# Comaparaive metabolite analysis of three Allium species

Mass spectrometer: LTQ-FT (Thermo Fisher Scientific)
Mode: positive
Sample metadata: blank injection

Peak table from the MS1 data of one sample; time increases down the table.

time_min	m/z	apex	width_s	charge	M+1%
7.02	389.120	2.1e4	37	-	-
7.02	435.170	1.9e4	39	-	-
7.02	308.269	1.5e4	16	-	-
7.05	249.206	6.3e4	10	-	-
7.05	463.122	2.3e4	16	-	-
7.09	609.258	3.4e4	55	-	-
7.09	236.164	2.7e4	51	-	-
7.09	243.071	1.8e4	20	-	-
7.12	810.894	2.3e4	14	-	-
7.15	249.206	5.0e4	26	-	-
7.15	519.138	2.7e4	35	-	-
7.19	224.012	5.7e4	27	-	-
7.19	316.096	2.1e4	49	-	-
7.22	294.264	2.7e4	39	-	-
7.22	279.159	2.0e4	61	-	-
7.22	241.070	1.3e4	16	-	-
7.22	554.191	9.7e3	12	-	-
7.25	509.187	4.1e4	104	-	-
7.25	115.087	2.1e4	24	-	-
7.25	406.131	1.4e4	73	-	-
7.25	538.127	1.3e4	14	-	-
7.28	267.236	1.8e4	47	-	-
7.28	464.117	1.4e4	41	-	-
7.32	538.155	2.7e4	78	-	-
7.32	287.221	1.5e4	22	-	-
7.32	315.089	1.2e4	37	-	-
7.35	434.169	5.0e4	156	-	-
7.35	480.163	4.2e4	26	-	-
7.35	224.186	2.5e4	71	-	-
7.38	480.142	3.7e4	35	-	-
7.38	554.184	3.0e4	104	-	-
7.38	568.191	2.3e4	37	-	-
7.38	1146.747	1.7e4	8	-	-
7.38	537.131	1.5e4	29	-	-
7.41	629.193	3.1e4	104	-	-
7.41	446.119	2.1e4	14	-	-
7.45	489.036	1.7e4	29	-	-
7.48	391.284	3.0e4	25	-	-
7.48	236.164	2.7e4	63	-	-
7.48	510.185	2.4e4	86	-	-
